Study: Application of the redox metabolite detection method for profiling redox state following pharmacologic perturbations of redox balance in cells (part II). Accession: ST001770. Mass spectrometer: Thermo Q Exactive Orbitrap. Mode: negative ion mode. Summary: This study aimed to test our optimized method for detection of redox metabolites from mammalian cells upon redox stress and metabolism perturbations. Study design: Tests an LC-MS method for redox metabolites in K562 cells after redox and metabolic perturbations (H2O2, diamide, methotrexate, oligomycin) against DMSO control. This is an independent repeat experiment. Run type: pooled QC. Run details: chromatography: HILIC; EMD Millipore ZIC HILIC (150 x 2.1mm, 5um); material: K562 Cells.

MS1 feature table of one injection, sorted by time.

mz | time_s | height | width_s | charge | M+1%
136.040 | 606 | 8.1e4 | 19 | - | -
265.986 | 606 | 7.4e4 | 11 | - | -
213.186 | 606 | 5.9e4 | 24 | - | -
632.103 | 607 | 9.8e5 | 8 | 1 | 16
313.045 | 607 | 3.3e5 | 11 | - | -
604.132 | 607 | 3.1e5 | 10 | 1 | 18
443.048 | 607 | 2.7e5 | 10 | - | -
231.998 | 607 | 2.4e5 | 11 | - | -
501.032 | 607 | 9.4e4 | 9 | - | -
88.040 | 608 | 9.6e5 | 30 | - | -
232.011 | 608 | 8.3e5 | 12 | 1 | 4
120.981 | 608 | 7.0e5 | 13 | - | -
323.029 | 608 | 6.8e5 | 12 | 1 | 9
289.995 | 608 | 5.2e5 | 8 | - | -
298.070 | 608 | 4.4e5 | 11 | 1 | 15
130.062 | 608 | 4.4e5 | 13 | - | -
843.143 | 608 | 3.6e5 | 9 | - | -
274.105 | 608 | 2.9e5 | 11 | 1 | 15
211.026 | 608 | 2.5e5 | 13 | - | -
176.936 | 608 | 2.1e5 | 9 | - | -
815.171 | 608 | 1.3e5 | 9 | - | -
755.080 | 608 | 1.2e5 | 17 | - | -
102.970 | 608 | 1.2e5 | 11 | - | -
377.034 | 608 | 1.2e5 | 9 | 2 | 24
144.111 | 608 | 1.2e5 | 54 | - | -
865.123 | 608 | 1.1e5 | 9 | - | -
403.054 | 608 | 1.0e5 | 6 | - | -
122.025 | 608 | 1.0e5 | 35 | - | -
261.038 | 608 | 8.2e4 | 7 | - | -
185.155 | 608 | 8.0e4 | 30 | - | -
98.974 | 608 | 6.4e4 | 13 | - | -
288.918 | 608 | 6.2e4 | 14 | - | -
73.030 | 610 | 9.6e5 | 24 | - | -
654.085 | 610 | 2.1e5 | 9 | - | -
817.115 | 610 | 2.0e5 | 13 | 1 | 29
322.045 | 610 | 1.4e5 | 13 | - | -
202.072 | 610 | 1.3e5 | 19 | - | -
164.057 | 610 | 1.1e5 | 22 | - | -
151.040 | 610 | 1.1e5 | 76 | - | -
247.976 | 610 | 1.0e5 | 13 | - | -
484.075 | 610 | 8.8e4 | 10 | 1 | 25
111.020 | 610 | 8.8e4 | 19 | - | -
290.088 | 610 | 8.2e4 | 12 | - | -
256.237 | 610 | 8.0e4 | 42 | - | -
74.991 | 610 | 6.6e4 | 35 | - | -
288.006 | 610 | 6.6e4 | 6 | - | -
563.070 | 610 | 6.5e4 | 12 | - | -
313.129 | 612 | 8.1e4 | 12 | - | -
345.024 | 613 | 6.7e5 | 11 | 1 | 12
380.027 | 613 | 4.0e5 | 9 | 1 | 12
186.953 | 613 | 2.1e5 | 17 | - | -
839.099 | 613 | 1.9e5 | 13 | - | -
494.047 | 613 | 1.3e5 | 11 | - | -
606.035 | 613 | 1.1e5 | 13 | - | -
591.064 | 613 | 9.0e4 | 8 | - | -
425.039 | 613 | 8.6e4 | 11 | - | -
248.957 | 613 | 8.6e4 | 7 | - | -
181.014 | 613 | 8.2e4 | 37 | - | -
377.014 | 614 | 2.9e5 | 11 | 1 | 13
465.066 | 614 | 1.1e5 | 11 | 1 | 22
447.942 | 614 | 8.3e4 | 6 | - | -
443.036 | 614 | 7.4e4 | 9 | - | -
379.029 | 615 | 1.0e6 | 10 | - | -
338.989 | 615 | 8.4e5 | 8 | 1 | 5
112.988 | 615 | 2.3e5 | 6 | - | -
232.946 | 615 | 1.4e5 | 16 | - | -
129.056 | 615 | 1.2e5 | 169 | - | -
164.072 | 615 | 9.3e4 | 43 | - | -
118.051 | 615 | 7.5e4 | 52 | - | -
145.051 | 615 | 6.7e4 | 48 | - | -
564.964 | 615 | 5.9e4 | 6 | - | -
163.062 | 615 | 5.8e4 | 33 | - | -
258.039 | 617 | 5.1e5 | 10 | 1 | 6
628.060 | 617 | 4.0e5 | 14 | 1 | 17
80.965 | 617 | 2.2e5 | 28 | - | -
427.054 | 617 | 1.6e5 | 13 | - | -
789.146 | 617 | 1.1e5 | 17 | - | -
205.160 | 617 | 1.0e5 | 48 | - | -
171.041 | 617 | 9.6e4 | 13 | - | -
110.991 | 617 | 6.6e4 | 32 | - | -
260.024 | 618 | 3.8e5 | 12 | 1 | 9
386.067 | 619 | 1.3e5 | 20 | - | -
820.087 | 619 | 8.0e4 | 9 | - | -
166.044 | 619 | 7.5e4 | 35 | - | -
335.017 | 619 | 7.3e4 | 14 | - | -
175.033 | 619 | 7.0e4 | 13 | - | -
100.012 | 619 | 7.0e4 | 17 | - | -
193.024 | 621 | 2.6e5 | 24 | - | -
210.034 | 621 | 2.3e5 | 22 | 1 | 18
382.551 | 621 | 1.6e5 | 13 | - | -
866.130 | 621 | 8.2e4 | 15 | - | -
229.083 | 621 | 8.2e4 | 8 | - | -
147.024 | 621 | 6.7e4 | 13 | - | -
152.035 | 621 | 6.1e4 | 39 | - | -
253.050 | 623 | 5.6e5 | 11 | 1 | 7
443.013 | 623 | 8.5e4 | 13 | - | -
112.012 | 623 | 8.0e4 | 24 | - | -
191.027 | 623 | 7.9e4 | 13 | - | -
361.038 | 623 | 7.4e4 | 6 | - | -
147.035 | 623 | 6.4e4 | 17 | - | -
